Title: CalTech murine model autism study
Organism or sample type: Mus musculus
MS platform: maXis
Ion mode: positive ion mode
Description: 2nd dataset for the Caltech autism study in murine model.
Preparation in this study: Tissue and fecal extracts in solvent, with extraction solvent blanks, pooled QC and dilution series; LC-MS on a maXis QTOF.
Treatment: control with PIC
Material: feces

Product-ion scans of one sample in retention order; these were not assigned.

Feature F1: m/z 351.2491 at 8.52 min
m/z	height [%]
81.070	7
97.063	9
97.100	11
115.953	7
123.083	6
198.136	9
321.030	7
349.172	21
349.284	8
351.249	100

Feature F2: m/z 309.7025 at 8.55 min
m/z	height [%]
121.102	10
149.134	25
218.155	10
239.154	34
248.154	31
295.687	16
298.194	100
298.696	33
307.200	10
307.702	20

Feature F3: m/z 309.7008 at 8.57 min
m/z	height [%]
115.999	24
173.128	24
211.156	17
230.147	31
239.153	37
286.691	25
298.193	100
298.697	95
299.195	33
307.200	45

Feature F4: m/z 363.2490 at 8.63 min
m/z	height [%]
137.059	7
185.083	8
286.850	7
305.249	9
322.275	7
343.274	8
361.148	7
361.237	35
361.303	7
363.250	100

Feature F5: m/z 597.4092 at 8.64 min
m/z	height [%]
99.041	19
124.042	5
300.292	6
403.353	22
404.359	10
405.358	6
422.376	5
543.364	8
551.261	7
597.411	100

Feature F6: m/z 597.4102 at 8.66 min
m/z	height [%]
99.041	41
110.059	5
125.056	5
242.066	5
403.353	9
477.230	8
551.272	9
594.380	5
595.268	6
597.412	100

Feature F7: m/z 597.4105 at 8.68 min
m/z	height [%]
99.040	45
123.045	13
193.064	9
274.083	8
374.253	11
403.346	8
421.365	24
477.222	9
551.274	10
597.415	100

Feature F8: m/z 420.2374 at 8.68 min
m/z	height [%]
155.009	43
173.020	66
183.039	64
318.152	41
335.177	68
345.156	45
363.166	45
389.184	40
418.290	53
420.238	100

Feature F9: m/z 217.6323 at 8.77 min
m/z	height [%]
83.087	22
95.082	21
131.001	49
135.115	29
149.011	100
167.020	87
183.114	51
192.120	52
197.122	88
206.123	99

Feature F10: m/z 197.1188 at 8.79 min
m/z	height [%]
81.070	17
93.072	14
109.099	25
131.002	25
135.122	17
147.114	13
149.011	100
167.022	45
183.111	22
192.117	57

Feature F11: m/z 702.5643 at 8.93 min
m/z	height [%]
347.254	5
348.287	100
349.290	22
350.287	3
377.265	56
378.267	10

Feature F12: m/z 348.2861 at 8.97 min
m/z	height [%]
146.104	5
217.090	5
257.137	5
302.204	5
309.171	4
317.171	4
321.206	4
332.164	4
337.219	5
348.288	100

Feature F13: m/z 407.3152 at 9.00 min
m/z	height [%]
123.043	77
155.009	12
163.077	7
313.257	7
361.312	19
389.253	6
389.303	100
390.312	29
405.296	22
407.316	68

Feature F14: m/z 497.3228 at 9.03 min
m/z	height [%]
97.098	6
98.984	24
111.115	6
155.009	100
173.020	34
229.047	84
423.285	10
494.403	6
495.307	12
497.325	75

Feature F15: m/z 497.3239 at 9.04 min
m/z	height [%]
83.086	4
97.102	5
98.984	25
155.010	100
173.021	37
229.047	43
325.313	4
423.289	12
495.324	5
497.324	64

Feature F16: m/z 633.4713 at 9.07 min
m/z	height [%]
319.222	11
320.229	3
337.234	89
338.240	16
633.472	100

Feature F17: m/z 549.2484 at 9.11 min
m/z	height [%]
419.189	3
420.231	7
421.240	5
433.199	5
447.221	3
461.192	3
493.264	4
521.253	17
522.262	3
549.249	100

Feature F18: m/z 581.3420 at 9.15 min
m/z	height [%]
123.118	5
145.085	100
146.088	8
172.949	4
339.289	92
340.291	19
350.251	9
537.291	4
545.318	24
578.422	5

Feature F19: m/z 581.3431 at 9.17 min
m/z	height [%]
145.085	100
146.090	8
339.290	73
340.289	17
350.253	7
409.336	7
513.320	7
545.329	20
546.325	10
578.405	5

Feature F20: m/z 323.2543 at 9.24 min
m/z	height [%]
97.101	6
139.074	6
163.118	7
221.188	6
255.237	7
258.152	9
273.180	7
279.912	6
290.158	6
323.258	100

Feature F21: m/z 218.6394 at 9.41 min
m/z	height [%]
83.085	17
91.050	10
105.073	14
130.998	42
149.013	61
167.025	33
198.131	15
207.132	100
208.139	19
216.135	14

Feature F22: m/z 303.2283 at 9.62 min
m/z	height [%]
81.070	8
99.041	11
108.077	10
133.102	8
135.076	8
149.101	8
171.109	8
270.116	11
301.285	15
303.225	100

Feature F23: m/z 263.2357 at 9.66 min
m/z	height [%]
93.070	20
95.084	17
97.064	21
119.081	11
141.131	13
161.121	12
189.994	16
244.125	15
245.227	21
263.239	100

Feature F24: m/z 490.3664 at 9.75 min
m/z	height [%]
409.354	14
427.353	18
428.357	23
449.339	96
450.339	30
467.352	100
468.352	25
484.850	11
487.338	16
490.363	11

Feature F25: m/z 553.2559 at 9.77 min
m/z	height [%]
117.959	3
159.100	11
527.992	6
529.498	4
536.992	4
537.508	4
539.518	5
547.988	3
550.259	4
553.255	100

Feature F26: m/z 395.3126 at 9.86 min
m/z	height [%]
83.046	2
111.113	4
183.037	2
258.099	2
261.221	3
305.216	3
361.202	3
393.289	3
393.346	4
395.312	100

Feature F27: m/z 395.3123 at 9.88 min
m/z	height [%]
83.089	4
210.138	4
235.025	4
249.152	4
286.166	4
313.186	3
333.684	3
393.294	4
393.365	7
395.312	100

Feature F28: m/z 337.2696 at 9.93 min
m/z	height [%]
123.111	3
146.046	4
196.138	5
199.175	3
205.143	10
233.161	4
332.224	3
335.138	3
335.270	21
337.270	100

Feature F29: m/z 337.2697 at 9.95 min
m/z	height [%]
95.082	3
119.087	3
137.135	3
174.124	3
191.991	3
258.863	3
299.230	3
335.199	3
335.276	8
337.269	100

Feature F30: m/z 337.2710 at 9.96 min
m/z	height [%]
149.127	4
154.948	4
185.151	7
186.100	4
300.674	5
304.203	4
335.173	6
335.210	6
335.263	10
337.273	100

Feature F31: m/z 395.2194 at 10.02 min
m/z	height [%]
173.011	26
174.989	26
189.005	26
331.178	46
349.188	52
367.197	100
369.197	34
372.204	94
374.204	23
393.298	83

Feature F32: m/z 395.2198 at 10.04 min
m/z	height [%]
174.989	26
191.000	21
203.019	24
331.176	36
349.186	60
367.198	100
369.193	25
372.206	55
374.195	22
393.295	89

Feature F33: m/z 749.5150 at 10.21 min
m/z	height [%]
184.073	4
284.158	9
365.265	21
393.299	10
406.327	7
407.235	6
408.244	8
746.495	4
747.545	8
749.518	100

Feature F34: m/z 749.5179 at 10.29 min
m/z	height [%]
284.157	3
337.236	5
349.275	2
363.283	3
391.284	8
405.296	2
407.272	2
435.271	14
436.272	3
749.517	100

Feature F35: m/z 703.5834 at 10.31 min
m/z	height [%]
184.071	12
363.286	100
364.289	21
365.296	6
703.576	5

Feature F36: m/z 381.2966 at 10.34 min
m/z	height [%]
174.990	6
185.010	5
189.004	7
199.025	5
339.183	28
341.176	10
357.192	19
358.194	5
359.192	6
381.295	100

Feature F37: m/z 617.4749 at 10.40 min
m/z	height [%]
301.214	2
319.224	44
320.224	6
321.238	22
322.239	11
540.004	2
614.417	2
615.433	3
615.472	2
617.477	100

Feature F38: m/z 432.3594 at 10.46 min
m/z	height [%]
150.068	17
151.073	42
153.052	16
188.101	13
191.107	30
216.138	12
281.173	11
414.348	100
415.352	35
417.248	20

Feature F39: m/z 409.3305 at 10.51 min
m/z	height [%]
85.101	49
113.132	26
151.074	45
165.090	51
177.090	29
179.106	26
251.163	24
265.177	25
279.195	24
409.332	100

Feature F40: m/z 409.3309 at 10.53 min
m/z	height [%]
85.100	34
99.117	29
151.074	34
165.090	37
177.090	28
179.105	22
251.164	22
265.179	27
279.193	27
409.332	100

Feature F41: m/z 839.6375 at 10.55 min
m/z	height [%]
431.312	100
432.315	30
433.320	5
839.638	14

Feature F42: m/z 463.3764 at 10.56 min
m/z	height [%]
139.076	42
167.069	32
177.089	66
179.069	48
183.039	29
403.359	49
417.384	40
445.370	84
446.372	77
463.380	100

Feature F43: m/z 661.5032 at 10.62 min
m/z	height [%]
117.088	11
175.133	17
215.144	9
337.235	57
338.237	9
347.258	17
524.500	6
658.477	9
659.484	30
661.500	100

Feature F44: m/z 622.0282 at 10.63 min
m/z	height [%]
183.118	6
455.998	6
540.005	7
558.018	13
618.364	6
619.330	6
619.376	10
619.434	11
620.508	9
622.025	100

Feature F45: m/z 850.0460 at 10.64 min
m/z	height [%]
155.008	6
339.938	6
520.298	7
675.982	11
808.001	100
808.997	23
846.580	7
847.593	8
848.507	7
850.050	40

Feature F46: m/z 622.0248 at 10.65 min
m/z	height [%]
247.934	5
287.951	5
393.966	6
476.004	9
477.975	5
619.363	13
619.445	6
620.366	12
620.427	5
622.027	100

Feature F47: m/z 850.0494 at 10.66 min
m/z	height [%]
184.072	6
245.937	5
319.926	4
655.981	4
675.980	11
808.001	100
809.010	4
847.430	4
848.510	5
850.053	18

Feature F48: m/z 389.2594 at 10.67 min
m/z	height [%]
121.066	15
187.123	20
216.137	16
333.198	22
335.205	18
342.976	14
365.263	16
387.193	15
387.257	15
389.256	100

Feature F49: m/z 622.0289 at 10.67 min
m/z	height [%]
212.915	8
243.943	9
247.945	8
488.354	8
618.485	26
619.349	11
619.474	14
620.374	8
620.480	13
622.027	100

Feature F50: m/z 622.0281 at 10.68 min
m/z	height [%]
137.060	8
206.967	8
293.205	7
338.236	8
618.475	36
619.367	11
619.453	13
620.369	7
620.485	10
622.029	100

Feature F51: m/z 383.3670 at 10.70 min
m/z	height [%]
149.128	27
161.136	27
178.984	16
207.207	24
229.154	20
257.227	14
282.293	17
325.760	15
329.362	19
383.369	100

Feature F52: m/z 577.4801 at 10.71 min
m/z	height [%]
81.067	9
95.085	16
133.097	10
150.137	9
163.148	9
177.054	9
204.086	20
559.483	11
575.428	11
577.487	100

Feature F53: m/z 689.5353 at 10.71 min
m/z	height [%]
159.117	6
245.153	7
281.247	7
337.254	6
355.263	100
356.266	24
373.270	7
653.515	57
654.515	24
671.525	5

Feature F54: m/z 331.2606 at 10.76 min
m/z	height [%]
123.097	14
133.098	19
149.093	15
189.020	16
205.935	15
208.873	14
215.145	21
306.896	17
329.178	18
331.258	100

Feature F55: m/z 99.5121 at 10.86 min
m/z	height [%]
79.002	21
88.005	32
89.004	14
92.946	10
96.012	15
97.010	100
98.005	30

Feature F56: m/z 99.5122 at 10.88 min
m/z	height [%]
88.005	35
89.001	17
97.009	100

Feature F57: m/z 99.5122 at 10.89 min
m/z	height [%]
74.936	6
97.009	100
98.005	16

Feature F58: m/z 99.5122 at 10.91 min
m/z	height [%]
88.003	36
88.026	24
97.009	100
97.043	20
98.007	48

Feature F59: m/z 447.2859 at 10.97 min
m/z	height [%]
98.983	5
155.010	15
165.096	6
183.038	32
188.113	5
445.241	9
445.277	7
445.344	8
445.377	7
447.286	100

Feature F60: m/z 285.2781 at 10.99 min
m/z	height [%]
99.082	8
123.116	12
198.119	9
219.208	11
253.104	7
253.911	9
261.889	9
263.896	8
279.905	9
285.279	100

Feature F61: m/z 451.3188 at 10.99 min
m/z	height [%]
83.088	7
97.103	12
98.984	23
127.014	6
155.010	74
183.041	100
184.041	7
325.311	11
448.297	6
449.342	11

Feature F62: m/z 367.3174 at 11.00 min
m/z	height [%]
365.301	11
367.317	100

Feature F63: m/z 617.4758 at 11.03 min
m/z	height [%]
223.063	5
225.043	4
335.217	4
337.230	4
357.048	4
580.102	3
614.449	7
615.363	3
615.457	18
617.476	100

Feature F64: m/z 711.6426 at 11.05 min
m/z	height [%]
123.118	10
189.022	9
361.208	10
367.318	100
368.323	20
379.210	12
708.476	9
708.517	17
709.409	9
709.506	34

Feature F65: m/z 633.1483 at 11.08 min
m/z	height [%]
223.060	7
225.057	10
285.013	5
357.068	10
358.066	5
371.099	7
373.098	11
374.098	5
447.115	6
633.150	100

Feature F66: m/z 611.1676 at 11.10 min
m/z	height [%]
223.062	43
225.043	36
285.009	62
299.061	34
355.069	100
356.069	25
357.062	21
371.099	90
372.099	23
445.120	21

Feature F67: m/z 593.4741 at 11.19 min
m/z	height [%]
145.085	10
281.078	2
295.227	2
321.242	7
575.369	1
590.252	1
590.372	2
590.424	2
591.477	2
593.475	100

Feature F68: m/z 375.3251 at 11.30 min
m/z	height [%]
83.085	7
123.043	100
124.047	4
135.011	4
168.871	6
177.040	5
180.094	5
233.232	5
319.267	5
375.326	86

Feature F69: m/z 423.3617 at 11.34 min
m/z	height [%]
81.070	13
123.115	18
145.100	15
163.151	12
165.090	19
201.161	16
243.213	12
255.211	12
405.350	12
423.363	100

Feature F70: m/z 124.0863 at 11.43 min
m/z	height [%]
115.962	4
124.087	100

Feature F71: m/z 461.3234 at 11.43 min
m/z	height [%]
81.069	6
137.139	5
179.105	10
191.103	6
199.127	5
201.007	5
291.226	5
417.335	38
459.338	5
461.324	100

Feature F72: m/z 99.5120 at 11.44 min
m/z	height [%]
88.006	22
97.010	100
98.005	24

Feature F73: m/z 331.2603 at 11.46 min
m/z	height [%]
113.094	8
258.856	7
259.127	7
265.878	7
268.142	7
302.129	7
312.101	7
329.118	7
329.157	12
331.262	100

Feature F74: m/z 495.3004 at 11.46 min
m/z	height [%]
143.106	4
165.161	5
317.689	5
429.257	5
475.334	5
479.308	4
493.249	7
493.356	4
493.539	5
495.300	100

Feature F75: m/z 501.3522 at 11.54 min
m/z	height [%]
148.014	30
327.288	6
439.351	4
454.365	5
457.356	3
491.826	3
498.489	3
499.325	9
499.369	5
501.356	100

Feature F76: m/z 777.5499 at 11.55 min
m/z	height [%]
184.072	7
238.250	5
365.264	13
435.269	12
693.980	7
773.546	4
774.431	4
775.491	7
775.588	7
777.545	100

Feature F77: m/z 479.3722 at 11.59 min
m/z	height [%]
153.052	97
155.013	40
183.039	91
265.176	36
321.239	37
419.348	43
420.362	52
461.350	36
462.368	47
479.376	100

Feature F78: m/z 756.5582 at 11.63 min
m/z	height [%]
95.085	2
184.072	6
440.284	2
502.323	2
512.317	2
515.201	2
741.576	2
753.486	3
754.528	2
756.562	100

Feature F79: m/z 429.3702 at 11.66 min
m/z	height [%]
83.087	9
95.084	6
175.115	6
271.207	12
409.337	9
410.341	10
411.365	11
427.300	21
427.359	100
429.376	71

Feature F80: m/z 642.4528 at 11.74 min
m/z	height [%]
216.135	24
347.256	26
349.168	45
350.170	24
404.222	52
472.282	73
473.287	27
624.441	100
625.447	41
642.455	84

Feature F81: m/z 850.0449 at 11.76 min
m/z	height [%]
184.072	22
204.085	6
245.942	7
590.474	8
675.982	10
807.886	6
808.005	100
809.012	15
847.634	7
850.049	40

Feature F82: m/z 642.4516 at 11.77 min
m/z	height [%]
321.240	25
347.255	100
348.258	11
349.168	18
364.193	11
404.223	9
472.284	24
624.443	31
625.444	14
642.454	28

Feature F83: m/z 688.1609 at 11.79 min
m/z	height [%]
149.047	66
223.063	83
225.043	54
299.059	75
415.042	63
418.994	100
552.535	68
653.122	51
685.505	66
686.502	74

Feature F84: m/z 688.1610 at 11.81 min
m/z	height [%]
223.061	57
225.044	43
299.062	47
361.235	42
418.997	83
552.537	60
653.126	83
654.128	40
685.502	100
686.502	70

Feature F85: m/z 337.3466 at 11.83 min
m/z	height [%]
85.102	9
107.067	11
120.079	9
169.192	12
200.951	9
218.848	12
239.844	11
255.130	10
284.314	16
337.347	100

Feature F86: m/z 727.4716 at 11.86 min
m/z	height [%]
87.044	21
203.129	4
704.478	10
704.963	4
724.540	3
724.826	6
724.997	32
725.149	4
725.497	23
727.478	100

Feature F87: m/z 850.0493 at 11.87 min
m/z	height [%]
175.989	6
563.966	11
675.984	7
808.000	100
809.008	25
846.542	5
846.605	8
847.547	5
847.589	6
850.049	40

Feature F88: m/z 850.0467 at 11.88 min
m/z	height [%]
194.996	5
273.105	5
543.960	7
675.974	11
807.997	100
808.997	15
846.571	6
846.644	6
847.527	5
850.049	27

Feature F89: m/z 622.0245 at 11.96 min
m/z	height [%]
279.231	5
353.953	9
539.997	8
619.368	22
619.433	19
619.472	12
619.530	8
620.370	13
620.479	8
622.025	100

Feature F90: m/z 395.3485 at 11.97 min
m/z	height [%]
122.105	11
123.113	9
163.081	9
181.160	9
238.136	9
253.013	9
263.263	9
271.211	9
349.186	8
395.348	100

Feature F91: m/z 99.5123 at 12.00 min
m/z	height [%]
88.503	37
97.010	43
97.513	61
99.514	100

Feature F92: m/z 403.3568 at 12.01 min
m/z	height [%]
123.043	67
137.058	12
161.051	6
163.072	9
165.088	11
205.169	6
388.068	5
389.246	5
401.283	10
403.360	100

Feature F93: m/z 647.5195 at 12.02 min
m/z	height [%]
177.166	3
285.288	2
321.240	5
348.256	3
349.276	6
365.261	9
644.495	7
644.966	3
645.506	76
647.520	100

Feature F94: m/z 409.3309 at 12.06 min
m/z	height [%]
85.100	45
141.055	72
151.073	65
165.089	53
177.088	37
179.105	43
233.152	28
389.344	31
407.351	100
409.329	83

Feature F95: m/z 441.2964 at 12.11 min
m/z	height [%]
121.102	15
123.115	13
133.099	14
135.114	10
145.102	11
149.131	8
161.131	8
439.322	9
439.390	50
441.299	100

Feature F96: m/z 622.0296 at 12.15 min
m/z	height [%]
267.940	8
269.931	6
291.939	6
618.471	13
618.520	14
619.359	13
619.491	12
619.518	11
620.382	13
622.028	100

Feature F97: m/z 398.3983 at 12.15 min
m/z	height [%]
95.090	11
103.073	10
111.116	12
207.111	9
289.292	9
321.314	11
333.800	8
379.348	8
380.396	11
398.401	100

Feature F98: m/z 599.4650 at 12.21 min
m/z	height [%]
153.058	4
225.043	5
319.219	9
321.236	5
334.228	4
557.388	4
596.430	12
597.448	10
597.493	5
599.463	100

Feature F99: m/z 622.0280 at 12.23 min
m/z	height [%]
147.116	8
393.970	8
475.995	9
558.014	11
618.495	7
619.359	16
619.441	11
619.494	22
620.503	9
622.028	100

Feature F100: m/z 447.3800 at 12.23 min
m/z	height [%]
123.045	10
149.056	9
183.040	10
189.125	9
427.360	12
429.375	9
430.360	9
445.241	23
445.363	20
447.384	100

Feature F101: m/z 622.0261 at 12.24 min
m/z	height [%]
245.941	9
269.936	8
540.004	10
619.123	18
619.366	26
619.500	15
620.112	8
620.352	10
620.462	13
622.026	100

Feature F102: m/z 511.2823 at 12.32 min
m/z	height [%]
142.938	100
144.938	7
160.949	16
196.054	9
395.375	6
443.337	7
508.402	8
509.408	7
509.517	8
511.289	20

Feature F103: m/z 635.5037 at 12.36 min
m/z	height [%]
133.101	7
159.116	7
213.160	7
247.166	8
259.169	5
261.182	6
355.263	55
356.267	16
633.493	6
635.504	100

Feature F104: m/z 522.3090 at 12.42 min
m/z	height [%]
175.987	49
177.976	20
181.052	19
215.020	18
421.258	100
481.279	56
483.266	19
519.328	22
520.454	21
522.310	20

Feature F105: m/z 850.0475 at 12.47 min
m/z	height [%]
117.089	10
543.961	6
675.986	6
808.001	100
809.005	19
832.582	8
834.593	11
846.152	8
847.593	6
850.046	32

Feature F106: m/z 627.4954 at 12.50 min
m/z	height [%]
145.060	16
237.220	14
261.219	9
294.242	11
381.273	9
399.288	14
609.542	11
611.506	15
625.479	100
627.491	84

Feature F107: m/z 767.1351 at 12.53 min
m/z	height [%]
184.071	6
225.040	6
372.103	6
418.992	9
419.997	6
420.996	8
507.408	10
764.174	12
764.585	6
767.136	100

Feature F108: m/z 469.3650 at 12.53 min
m/z	height [%]
139.150	2
201.118	10
216.137	17
377.102	2
466.340	2
466.537	18
467.309	3
467.505	2
467.541	6
469.365	100

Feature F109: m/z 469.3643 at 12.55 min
m/z	height [%]
172.077	4
173.076	6
174.089	6
183.038	5
201.114	13
216.135	47
456.341	4
466.534	16
467.536	12
469.364	100

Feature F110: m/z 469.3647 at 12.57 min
m/z	height [%]
172.072	6
201.113	21
202.118	5
207.099	4
216.139	28
217.143	4
242.295	4
466.528	14
467.542	10
469.362	100

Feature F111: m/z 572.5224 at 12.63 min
m/z	height [%]
264.267	22
265.267	7
272.258	12
274.250	5
282.278	51
300.286	19
536.500	14
554.518	42
555.522	17
572.526	100

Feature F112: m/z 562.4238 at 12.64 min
m/z	height [%]
262.251	16
294.110	10
295.117	10
308.129	20
378.203	8
542.490	18
543.499	11
559.377	19
560.388	8
562.425	100

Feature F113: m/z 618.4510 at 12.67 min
m/z	height [%]
320.126	12
321.134	18
322.143	11
334.142	20
336.159	10
600.441	100
601.445	36
602.440	11
616.468	34
618.454	66

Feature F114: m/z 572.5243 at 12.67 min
m/z	height [%]
264.267	30
282.280	49
300.289	39
529.389	18
536.487	12
536.516	11
554.514	52
555.522	14
569.403	10
572.528	100

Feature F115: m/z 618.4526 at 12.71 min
m/z	height [%]
321.133	20
334.142	15
336.160	14
585.422	16
600.441	100
601.444	47
615.453	14
615.572	19
616.471	72
618.455	63

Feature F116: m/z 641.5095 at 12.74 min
m/z	height [%]
106.048	38
145.061	52
237.220	67
266.246	38
294.246	100
312.253	32
399.280	28
623.496	32
624.501	29
641.513	67

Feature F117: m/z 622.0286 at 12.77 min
m/z	height [%]
363.255	8
557.476	7
618.468	10
619.363	19
619.422	10
619.477	15
619.526	19
620.374	12
620.503	13
622.027	100

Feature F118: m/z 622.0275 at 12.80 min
m/z	height [%]
87.043	16
573.364	11
600.437	11
618.486	19
619.365	57
619.491	34
619.518	33
620.370	31
620.508	13
622.029	100
